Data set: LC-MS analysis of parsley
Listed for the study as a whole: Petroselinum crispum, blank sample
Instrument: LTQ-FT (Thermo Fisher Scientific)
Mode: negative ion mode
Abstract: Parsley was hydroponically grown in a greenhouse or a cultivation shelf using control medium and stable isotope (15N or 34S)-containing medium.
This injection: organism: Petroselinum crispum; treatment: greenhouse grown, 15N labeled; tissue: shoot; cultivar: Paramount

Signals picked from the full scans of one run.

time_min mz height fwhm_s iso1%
54.75 663.156 1.7e4 17 33
54.79 531.282 5.5e4 15 28
54.79 957.230 2.1e4 19 49
54.83 435.224 1.7e4 14 22
54.87 623.124 2.0e4 10 -
54.91 949.334 5.9e4 34 49
54.91 1131.335 1.7e4 15 58
54.95 1247.289 9.4e4 12 67
54.95 1025.293 1.7e4 15 66
54.95 1273.289 1.7e4 17 47
54.99 1095.277 7.1e4 15 60
55.03 683.161 8.3e4 17 31
55.03 491.286 8.0e4 15 23
55.03 535.276 4.6e4 15 27
55.12 943.266 6.5e4 17 56
55.12 835.230 3.0e4 17 49
55.16 779.219 2.7e4 27 36
55.24 621.250 4.0e4 15 32
55.28 635.177 5.3e4 25 37
55.32 623.198 2.0e4 17 29
55.41 827.443 1.8e4 13 42
55.49 805.219 4.8e4 17 39
55.49 677.188 2.5e4 24 41
55.49 679.355 1.9e4 15 33
55.49 687.193 1.6e4 15 65
55.53 1003.251 6.0e4 17 49
55.61 919.304 1.8e4 17 53
55.65 795.178 1.8e4 17 41
55.65 781.293 1.7e4 19 34
55.73 531.282 4.5e4 17 30
55.73 1147.463 2.6e4 12 61
55.73 571.183 2.2e4 21 42
55.77 1231.352 9.1e4 18 68
55.77 1089.421 7.0e4 14 58
55.77 581.601 2.4e4 18 -
55.77 526.212 2.3e4 18 -
55.77 650.023 2.2e4 23 -
55.77 557.103 2.0e4 23 29
55.77 615.189 1.8e4 23 -
55.77 613.912 1.8e4 16 -
55.77 690.648 1.7e4 20 73
55.77 480.456 1.6e4 21 -
55.81 1381.259 1.6e4 16 -
55.81 1303.375 1.6e4 14 67
55.85 469.151 8.9e4 25 28
55.85 557.117 4.2e4 18 37
55.85 557.144 3.2e4 23 -
55.85 1144.291 2.9e4 14 117
55.85 1115.772 2.7e4 18 34
55.85 1423.361 2.3e4 16 158
55.85 581.590 2.3e4 35 -
55.85 526.201 2.3e4 18 -
55.85 163.040 2.3e4 18 -
55.85 1173.813 1.9e4 11 -
55.85 736.673 1.8e4 18 -
55.85 829.221 1.8e4 16 -
55.85 557.149 1.8e4 21 -
55.85 480.443 1.6e4 18 -
55.88 515.157 3.5e4 11 25
55.88 1169.187 2.0e4 21 60
55.88 739.210 2.0e4 23 43
55.88 111.428 1.9e4 11 -
55.88 1394.341 1.8e4 14 157
55.88 480.452 1.7e4 18 -
55.92 349.093 5.9e4 25 15
55.92 1207.279 4.4e4 25 58
55.92 1116.225 2.3e4 25 -
55.92 163.040 2.1e4 28 17
55.92 899.248 1.9e4 28 42
55.92 1007.379 1.6e4 14 53
55.96 953.274 2.1e4 18 63
55.96 650.006 2.0e4 25 -
55.96 581.584 1.8e4 16 -
55.96 613.896 1.8e4 21 -
55.96 526.196 1.7e4 18 -
55.96 557.152 1.6e4 21 -
55.99 657.055 2.1e4 30 -
56.07 679.355 2.3e4 19 40
56.11 957.305 2.9e4 14 40
56.15 819.235 3.3e4 17 37
56.19 943.267 7.6e4 17 48
56.19 919.304 4.8e4 14 49
56.19 533.203 1.9e4 19 26
56.31 829.219 3.8e4 15 38
56.35 551.131 1.7e4 17 -
56.40 1103.268 2.5e4 19 68
56.40 123.037 1.9e4 10 -
56.44 637.154 3.1e4 14 27
56.44 653.129 3.0e4 21 30
56.48 1265.318 4.6e4 16 70
56.48 650.008 3.4e4 16 -
56.48 715.098 2.0e4 14 31
56.48 957.290 1.9e4 23 -
56.51 1285.268 5.7e4 12 51
56.51 581.586 4.0e4 9 -
56.51 1269.304 3.2e4 16 92
56.51 480.442 2.7e4 16 -
56.55 615.198 5.4e4 24 -
56.55 571.183 4.9e4 22 -
56.55 553.173 3.4e4 20 -
56.55 615.207 3.3e4 24 -
56.55 1253.332 2.8e4 14 67
56.55 713.150 2.4e4 24 40
56.55 1015.348 2.3e4 16 55
56.55 615.095 1.8e4 24 -
56.55 615.104 1.8e4 20 34
56.55 1284.358 1.7e4 11 -
56.55 1294.462 1.6e4 13 -
56.55 1284.260 1.6e4 24 -
56.59 526.186 5.2e4 13 -
56.59 649.989 4.7e4 15 -
56.59 469.136 4.5e4 24 19
56.59 690.613 3.7e4 19 -
56.59 509.183 3.4e4 22 -
56.59 615.127 2.9e4 22 36
56.59 1283.853 2.4e4 11 47
56.59 615.113 2.4e4 22 45
56.59 246.280 2.4e4 15 -
56.59 789.265 2.1e4 48 -
56.59 923.264 2.1e4 15 79
56.59 612.379 2.0e4 24 -
56.59 617.989 1.9e4 24 -
56.59 615.086 1.8e4 20 30
56.59 381.035 1.7e4 22 -
56.63 719.184 9.1e4 15 37
56.63 123.037 6.5e4 22 -
56.63 1231.404 4.1e4 22 58
56.63 647.199 4.1e4 18 -
56.63 451.125 3.0e4 24 -
56.63 425.146 2.2e4 24 -
56.63 1231.451 1.9e4 18 -
56.63 678.286 1.8e4 15 -
56.66 427.141 7.3e4 26 -
56.66 675.194 5.9e4 15 35
56.66 581.572 5.3e4 15 -
56.66 1467.423 4.3e4 15 133
56.66 613.879 4.0e4 13 -
56.66 615.132 3.3e4 24 52
56.66 619.184 2.9e4 22 -
56.66 616.146 2.5e4 29 31
56.66 615.118 2.2e4 26 38
56.66 615.217 2.1e4 26 42
56.66 1231.206 2.1e4 20 -
56.66 615.223 1.9e4 24 46
56.66 615.100 1.9e4 22 40
56.66 615.109 1.9e4 22 32
56.66 615.231 1.7e4 24 -
56.66 615.082 1.6e4 20 34
56.70 1263.375 4.2e4 15 75
56.70 552.492 2.2e4 15 -
56.73 1438.402 3.6e4 8 130
56.73 1439.908 3.1e4 13 -
56.73 1237.416 2.5e4 12 -
56.77 1481.906 5.9e4 8 72
56.77 1482.404 4.4e4 8 98
56.77 1277.322 3.6e4 15 90
56.77 1409.883 3.6e4 8 -
56.77 1173.364 3.1e4 13 74
56.77 1017.363 2.8e4 12 66
56.77 1202.830 2.7e4 6 -
56.77 307.083 2.7e4 37 -
56.77 428.144 1.7e4 26 -
56.80 581.562 5.3e4 13 -
56.80 1452.382 4.8e4 6 210
56.80 526.176 4.5e4 8 -
56.80 480.426 3.5e4 32 -
56.80 690.600 3.2e4 17 -
56.80 441.992 2.8e4 13 -
56.83 1380.862 7.2e4 9 -
56.83 1381.364 4.7e4 9 -
56.87 581.579 7.8e4 37 -
56.87 613.884 6.3e4 22 -
56.87 480.434 4.8e4 13 -
56.87 552.497 4.8e4 30 -
56.87 441.999 3.0e4 17 -
56.87 409.259 2.3e4 29 -
56.87 381.039 2.3e4 32 -
56.87 1144.290 2.2e4 11 197
56.87 1029.212 2.2e4 13 -
56.87 502.270 1.9e4 31 -
56.87 425.004 1.8e4 24 -
56.87 181.072 1.7e4 41 -
56.87 334.851 1.6e4 18 -
56.91 163.040 7.0e4 24 -
56.91 1351.337 6.6e4 16 149
56.91 736.666 5.6e4 41 -
56.91 690.625 5.3e4 53 -
56.91 849.997 3.6e4 50 -
56.91 442.005 3.0e4 41 -
56.91 1004.532 2.9e4 54 -
56.96 650.001 6.4e4 37 -
56.96 223.061 6.3e4 12 -
56.96 480.439 5.4e4 50 -
56.96 1381.212 5.3e4 50 -
56.96 514.134 5.3e4 15 -
56.96 552.504 4.7e4 50 -
56.96 1104.983 4.7e4 50 -
56.96 1116.773 3.7e4 10 -
56.96 1227.752 3.1e4 50 -
56.96 1115.118 2.8e4 27 -
